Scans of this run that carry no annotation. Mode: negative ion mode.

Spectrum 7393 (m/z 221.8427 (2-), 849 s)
mz,Int.
221.8425,100.0
162.8386,12.6
176.8368,6.2
203.8316,2.4
218.9149,1.9
121.0287,1.5
118.8986,1.4
204.8826,1.2
186.8728,1.1
176.9044,1.1
219.8460,1.1
154.9919,1.0
203.8759,0.9
161.8936,0.8

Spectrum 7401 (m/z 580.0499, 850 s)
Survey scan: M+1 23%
mz,Int.
580.0503,100.0
367.0354,8.6
559.0358,2.0
560.0435,1.9
60.9477,1.9
491.0446,1.7
471.0249,1.1
490.0181,0.8
337.9091,0.7
60.9508,0.7
126.8335,0.6

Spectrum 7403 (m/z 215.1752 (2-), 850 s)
mz,Int.
125.8725,100.0
182.8590,52.6
194.9882,43.3
157.8627,29.1
166.9927,26.5
218.1230,21.5
128.9957,11.9
195.0078,11.0
159.0428,9.3
153.1285,7.5
116.9951,6.7
171.1029,6.5
126.8804,6.3
164.9962,6.1

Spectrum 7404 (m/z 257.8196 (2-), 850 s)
mz,Int.
221.8424,100.0
219.8455,43.9
257.8188,2.6
219.1006,2.1

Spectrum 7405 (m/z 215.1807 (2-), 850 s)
mz,Int.
125.8725,100.0
182.8593,62.4
194.9877,50.8
157.8626,28.9
166.9924,26.9
219.0843,17.2
128.9953,13.6
195.0066,10.6
126.8803,8.5
159.0416,8.2
60.5866,7.9
153.1281,7.1
167.0080,5.9
186.8973,5.7

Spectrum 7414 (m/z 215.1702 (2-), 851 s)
mz,Int.
125.8725,100.0
182.8591,65.9
194.9876,65.7
166.9923,34.9
157.8626,28.1
218.1656,27.3
159.0425,16.3
128.9949,13.4
195.0058,12.9
116.9949,12.8
218.1394,12.3
153.1279,11.5
197.1172,10.7
167.0095,10.1

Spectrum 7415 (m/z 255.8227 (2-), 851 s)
mz,Int.
219.8455,100.0

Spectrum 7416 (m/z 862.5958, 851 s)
mz,Int.
60.9488,100.0
213.0149,99.6
709.4225,97.0
709.5600,75.0
525.2891,51.0
60.9457,49.5
497.2260,44.4
826.3907,43.5

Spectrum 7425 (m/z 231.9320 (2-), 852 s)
mz,Int.
175.9415,100.0
99.9249,89.0
187.9415,64.0
115.9199,56.7
186.9337,49.2
143.9515,48.5
116.9277,42.4
100.9326,37.2
129.9357,29.8
144.9229,26.2
142.9434,23.6
127.8695,19.0
84.9378,18.3
218.9230,12.3

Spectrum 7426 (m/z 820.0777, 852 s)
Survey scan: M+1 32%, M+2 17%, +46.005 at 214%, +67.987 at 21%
mz,Int.
820.0772,100.0
701.4974,32.4
60.9442,30.2
60.9412,26.1
269.1965,15.0
110.8527,14.2
657.5582,13.7
121.9559,13.3
154.0291,13.2

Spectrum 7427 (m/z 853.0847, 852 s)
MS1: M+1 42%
mz,Int.
853.0846,100.0
60.9416,34.7
301.7074,28.3
213.0147,28.1
701.5737,24.7
387.0360,17.8
477.3850,17.5
153.8631,16.7
258.8763,14.9

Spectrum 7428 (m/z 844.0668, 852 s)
mz,Int.
60.9413,100.0
60.9443,61.7
701.5363,59.5
213.9355,48.6
80.0031,44.8

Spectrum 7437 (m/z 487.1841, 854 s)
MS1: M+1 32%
mz,Int.
259.1068,100.0
487.1835,80.0
73.0397,58.8
215.0398,31.1
215.0658,7.4
85.0398,7.1
60.9462,6.9
173.0581,6.9
301.7100,4.5
406.9954,3.2
446.9971,2.8
426.9813,2.6

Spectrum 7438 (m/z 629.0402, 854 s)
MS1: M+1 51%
mz,Int.
629.0390,100.0
219.0930,6.4
609.0337,2.8
61.9398,1.4
288.3351,1.4
68.0037,1.3

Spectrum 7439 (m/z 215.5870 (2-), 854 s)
mz,Int.
125.8724,100.0
194.9876,31.4
157.8625,28.8
182.8596,23.8
166.9927,18.9
126.8804,10.0
60.9418,9.7
195.0069,9.0
159.0426,7.9
128.9954,6.9
127.8696,4.9
171.1026,4.7
116.9947,4.4
99.9248,4.2

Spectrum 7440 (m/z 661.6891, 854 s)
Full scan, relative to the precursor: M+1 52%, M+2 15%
mz,Int.
661.6870,100.0
219.0766,16.7
219.1014,12.3
534.1597,7.9

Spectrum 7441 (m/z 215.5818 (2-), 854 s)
mz,Int.
125.8725,100.0
194.9872,31.5
157.8628,27.2
182.8603,18.7
166.9923,17.7
128.9955,10.3
219.0907,9.1
126.8804,8.8
61.9875,6.2
153.1281,6.0
197.1182,6.0
195.0049,5.9
159.0426,5.8
219.0652,5.6

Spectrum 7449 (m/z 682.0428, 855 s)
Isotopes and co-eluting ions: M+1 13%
mz,Int.
453.0335,100.0
682.0435,50.4
213.0145,36.4
143.0107,22.1
650.0521,8.5
229.0104,6.6
239.0106,4.7
535.9912,3.6
186.2312,3.3
92.9949,3.3

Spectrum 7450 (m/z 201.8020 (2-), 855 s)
mz,Int.
164.8357,100.0
201.8020,84.4
166.8328,31.4
159.8932,6.7
219.8456,3.5
215.3140,2.1

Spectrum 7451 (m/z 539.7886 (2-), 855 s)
mz,Int.
215.9428,100.0
146.9377,64.0
190.9289,28.9
174.8790,27.4
102.9482,25.2
187.9424,24.9
280.8707,24.4
218.8690,16.1
520.0278,15.4
60.7634,14.4
118.9432,14.4
162.9342,10.7
59.2394,10.6
519.7103,9.6

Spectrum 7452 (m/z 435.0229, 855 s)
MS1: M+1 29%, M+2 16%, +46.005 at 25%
mz,Int.
435.0235,100.0
217.1201,4.3
347.0110,2.4
415.0118,2.4
327.0052,2.3
394.9997,1.8
374.9888,1.2
63.9262,0.6

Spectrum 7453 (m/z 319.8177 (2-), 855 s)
mz,Int.
160.8416,100.0
243.8095,28.5
225.7984,25.1
99.9249,17.2
162.8385,13.4
134.8940,12.9
153.8683,12.5
217.1131,11.5
301.8053,8.7
301.6914,4.9
278.9864,4.0
283.7952,3.9
298.9912,3.7
217.0878,3.3

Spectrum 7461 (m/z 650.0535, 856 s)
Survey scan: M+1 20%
mz,Int.
650.0511,100.0
301.6881,37.4
213.0144,19.7
435.0219,12.2
436.0288,8.5
60.9464,6.2
367.0232,4.0
332.7878,3.5
396.1762,3.3
151.0453,3.0
423.1562,3.0
308.6663,2.8

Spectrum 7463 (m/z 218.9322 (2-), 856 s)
mz,Int.
215.0456,100.0
160.8417,99.5
174.9896,96.6
198.9999,52.4
198.9814,43.1
178.9924,41.6
201.8346,35.1
170.9869,27.3
215.0196,26.4
132.9892,22.5
175.0374,20.6
190.9919,20.0
154.9918,18.6
158.8924,15.5

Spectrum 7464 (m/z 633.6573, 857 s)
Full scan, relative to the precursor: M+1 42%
mz,Int.
633.6574,100.0
207.9203,6.8
471.6726,6.6
169.1906,6.4
127.9967,6.4
246.2027,6.2
68.9487,5.8

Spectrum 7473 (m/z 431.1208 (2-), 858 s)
mz,Int.
231.0752,100.0
199.0374,71.9
173.0582,45.7
431.1154,21.9
215.9470,15.6
411.0030,14.1
391.0010,12.8
231.0103,8.5
171.0566,7.3
231.1008,6.3
215.9817,6.0
301.7041,5.7
143.0500,5.2
370.9954,5.0

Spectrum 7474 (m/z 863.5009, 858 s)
mz,Int.
301.7062,100.0
213.0144,85.8
60.9434,71.6
701.8770,67.2
261.7334,34.6
269.8069,28.7

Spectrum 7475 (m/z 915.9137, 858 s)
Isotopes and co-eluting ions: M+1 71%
mz,Int.
915.9153,100.0
219.0875,80.5
897.8976,23.7
823.9753,21.9
289.0880,19.2
279.8127,17.5
313.0017,16.5

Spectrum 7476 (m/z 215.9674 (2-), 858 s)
mz,Int.
125.8725,100.0
157.8625,28.1
172.9929,16.1
60.9409,8.5
61.9872,7.8
126.8803,6.8
184.8585,6.2
60.9439,4.5
122.8924,4.0
119.4649,3.9
101.3519,3.6
57.7326,3.4
90.3774,3.2
96.0699,3.1

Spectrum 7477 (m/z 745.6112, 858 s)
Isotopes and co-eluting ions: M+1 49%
mz,Int.
281.2481,100.0
702.0392,81.2
60.9378,74.6
377.2940,45.9
337.9594,38.8
61.0636,36.7
94.9781,33.8

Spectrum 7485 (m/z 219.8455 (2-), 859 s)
mz,Int.
219.8456,100.0
160.8417,8.3
215.7779,2.1
202.8870,1.6
201.8347,1.5
201.8790,1.0
184.8760,0.8
129.8664,0.8
215.7522,0.7
159.8937,0.6
174.8414,0.6
60.7816,0.5

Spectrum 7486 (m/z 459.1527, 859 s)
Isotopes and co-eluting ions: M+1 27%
mz,Int.
245.0910,100.0
459.1519,28.0
218.9350,5.0
246.0977,2.2
438.9966,2.1

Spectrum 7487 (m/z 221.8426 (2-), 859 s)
mz,Int.
221.8425,100.0
162.8387,13.0
176.8366,7.8
203.8320,2.9
121.0286,1.6
204.8831,1.4
118.8988,1.2
186.8727,1.1
60.9408,1.0
141.8678,1.0
219.8464,1.0
176.9057,0.9
154.9917,0.8
99.9248,0.8

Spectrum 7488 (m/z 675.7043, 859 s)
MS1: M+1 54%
mz,Int.
675.7038,100.0
60.9427,17.9
324.1823,7.9
620.7502,7.0
410.1248,6.6
421.2755,6.5
57.0113,6.4
67.9834,6.3

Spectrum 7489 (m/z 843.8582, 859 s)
mz,Int.
843.8530,100.0
60.9389,67.7
702.4803,44.4
295.0969,25.7
539.6046,24.3

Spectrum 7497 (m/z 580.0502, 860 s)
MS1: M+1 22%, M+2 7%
mz,Int.
580.0503,100.0
367.0351,7.8
218.1291,3.7
559.0372,1.7
491.0467,1.0
560.0344,1.0
347.0289,1.0
130.0693,0.6
70.9423,0.6
537.3221,0.6
166.9650,0.6
239.2843,0.6
181.0936,0.6
101.0930,0.6

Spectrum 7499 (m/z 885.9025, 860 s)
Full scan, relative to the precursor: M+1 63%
mz,Int.
885.9006,100.0
219.0998,36.2
130.0942,10.5
287.8185,9.4
256.0232,9.0
93.0008,8.5

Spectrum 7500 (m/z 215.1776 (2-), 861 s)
mz,Int.
125.8726,100.0
194.9872,57.3
182.8592,54.6
157.8630,31.3
166.9918,27.3
159.0425,16.2
128.9952,15.0
60.9463,14.5
116.9949,13.2
195.0071,12.9
197.1181,12.1
153.1277,10.1
126.8812,7.6
122.8930,7.1

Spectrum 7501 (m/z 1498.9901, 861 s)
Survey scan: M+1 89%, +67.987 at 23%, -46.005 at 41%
mz,Int.
279.2329,100.0
152.9953,64.9
709.5912,47.6
281.2469,42.8
280.2355,21.4
327.2330,14.7
715.9916,14.6
324.0996,13.9
190.9803,12.3
446.5003,12.3
121.8762,11.7
150.0646,11.7
187.9862,11.6

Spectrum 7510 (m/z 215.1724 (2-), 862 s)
mz,Int.
125.8724,100.0
182.8595,73.9
194.9872,70.5
166.9923,37.2
157.8629,27.2
195.0064,16.4
128.9952,16.3
159.0416,14.1
219.0883,10.9
197.1184,9.9
116.9954,9.8
126.8799,8.4
60.9427,8.1
171.1043,7.7

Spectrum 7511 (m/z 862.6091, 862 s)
mz,Int.
218.1698,100.0
213.0147,52.8
301.7023,38.3
347.0157,29.2
470.3967,26.5
518.6599,26.0
235.1258,22.9
243.9046,22.1

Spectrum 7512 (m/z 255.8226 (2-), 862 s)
mz,Int.
219.8455,100.0
255.8218,2.1

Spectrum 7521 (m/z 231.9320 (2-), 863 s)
mz,Int.
175.9415,100.0
99.9249,87.4
187.9417,69.1
115.9199,58.1
116.9278,48.2
186.9342,46.4
143.9515,43.1
100.9327,35.8
144.9229,28.4
129.9356,24.0
142.9433,22.8
84.9376,22.1
127.8695,22.0
157.9307,11.8

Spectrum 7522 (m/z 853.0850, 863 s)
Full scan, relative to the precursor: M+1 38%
mz,Int.
853.0889,100.0
60.9442,36.5
702.1198,36.5
60.9411,25.9
144.0575,17.9
249.7895,17.8

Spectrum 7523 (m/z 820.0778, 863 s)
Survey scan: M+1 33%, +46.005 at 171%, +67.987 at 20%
mz,Int.
820.0793,100.0
60.9442,34.6
60.9408,30.7
702.2533,29.4
173.0011,18.0
446.3313,16.7

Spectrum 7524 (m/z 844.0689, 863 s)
mz,Int.
301.7076,100.0
60.9392,67.6
382.0753,46.4
724.4228,43.3
702.3659,39.5
60.9501,37.7
60.9470,34.4
702.2231,34.3
189.0417,34.2

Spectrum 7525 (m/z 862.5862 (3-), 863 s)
mz,Int.
863.0682,100.0
862.0717,23.5

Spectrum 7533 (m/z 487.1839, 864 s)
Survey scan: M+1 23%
mz,Int.
259.1069,100.0
73.0397,67.5
487.1838,64.9
215.0368,26.6
215.0632,16.0
173.0581,9.3
85.0397,8.6
60.9449,6.1
446.9983,5.2
426.9882,4.2
60.9480,3.8
121.8577,3.0
155.9528,3.0
219.0674,2.9

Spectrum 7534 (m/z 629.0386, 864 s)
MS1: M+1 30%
mz,Int.
629.0389,100.0
219.0923,6.1
609.0392,1.6
340.0387,1.5
152.9627,1.5
92.0782,1.4
215.8114,1.4
147.1270,1.4
456.9435,1.4
116.0195,1.3

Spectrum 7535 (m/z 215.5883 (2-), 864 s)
mz,Int.
125.8724,100.0
157.8624,27.2
194.9877,18.2
166.9928,14.4
182.8591,12.1
126.8805,6.9
195.0065,5.6
128.9952,5.5
153.1279,5.3
60.9432,5.1
60.9402,5.0
197.1184,4.5
116.9951,4.5
171.1025,4.2

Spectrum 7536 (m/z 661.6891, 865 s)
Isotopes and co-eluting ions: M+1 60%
mz,Int.
661.6884,100.0
219.0818,12.5
301.7009,7.1
59.0321,6.6
414.0094,6.5
110.0339,6.1
59.0870,5.3

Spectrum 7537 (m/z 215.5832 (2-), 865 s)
mz,Int.
125.8725,100.0
157.8625,29.1
194.9873,22.8
182.8595,19.3
166.9926,12.6
219.0806,12.6
128.9949,7.5
126.8805,7.3
159.0424,6.9
153.1285,6.1
197.1184,5.6
170.8703,5.5
195.0063,5.5
116.9944,4.3

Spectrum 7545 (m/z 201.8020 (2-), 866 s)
mz,Int.
164.8357,100.0
201.8019,83.2
166.8327,30.9
159.8932,9.5

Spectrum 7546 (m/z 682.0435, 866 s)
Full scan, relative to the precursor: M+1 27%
mz,Int.
453.0333,100.0
682.0438,49.1
215.9372,46.9
213.0148,42.6
143.0110,22.5
229.0093,7.8
239.0111,6.7
650.0486,6.6
387.0250,4.9
184.0855,4.7
522.7204,4.6
222.2462,4.6
392.3145,4.2
219.8787,4.2

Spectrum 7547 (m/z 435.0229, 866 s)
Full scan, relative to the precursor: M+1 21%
mz,Int.
435.0234,100.0
347.0121,2.7
415.0245,2.2
327.0059,2.0
395.0028,1.5
306.9996,0.8
367.0171,0.8
169.1723,0.6

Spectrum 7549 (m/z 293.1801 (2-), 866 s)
mz,Int.
293.1798,100.0
96.9592,50.7
272.9966,7.6
252.9879,7.0
217.5025,3.9
193.1593,2.5
217.4766,2.5
92.9948,1.8
244.9828,1.6
233.0028,1.5
60.6458,1.4
103.9190,1.2
178.9920,1.2
164.5392,1.1

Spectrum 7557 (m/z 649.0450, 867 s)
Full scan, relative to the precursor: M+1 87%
mz,Int.
649.0461,100.0
435.0233,20.8
301.7078,4.4
629.0372,3.5
213.0144,2.7
580.0499,2.6
347.0117,2.5
60.9493,2.3
60.9459,2.1
367.0199,1.8
541.0280,1.5
549.6115,1.3
613.4816,1.3
115.8448,1.1

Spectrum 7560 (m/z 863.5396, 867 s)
mz,Int.
213.0145,100.0
330.1196,41.1
63.8852,36.7
108.0411,33.3

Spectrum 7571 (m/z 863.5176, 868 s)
mz,Int.
219.0871,100.0
213.0150,66.1
435.0259,32.0
79.0975,21.3

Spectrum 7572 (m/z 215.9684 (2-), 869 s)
mz,Int.
125.8724,100.0
157.8626,25.6
219.0768,16.1
172.9926,11.1
61.9874,6.7
126.8808,4.9
60.5873,4.2
175.9268,4.0
67.6468,3.6
133.7693,3.4
75.1318,3.3

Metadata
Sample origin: Danio rerio
Instrument: Thermo Q Exactive HF-X Orbitrap
Genotype: wild type
Time: 4 weeks
Material: muscle
Method: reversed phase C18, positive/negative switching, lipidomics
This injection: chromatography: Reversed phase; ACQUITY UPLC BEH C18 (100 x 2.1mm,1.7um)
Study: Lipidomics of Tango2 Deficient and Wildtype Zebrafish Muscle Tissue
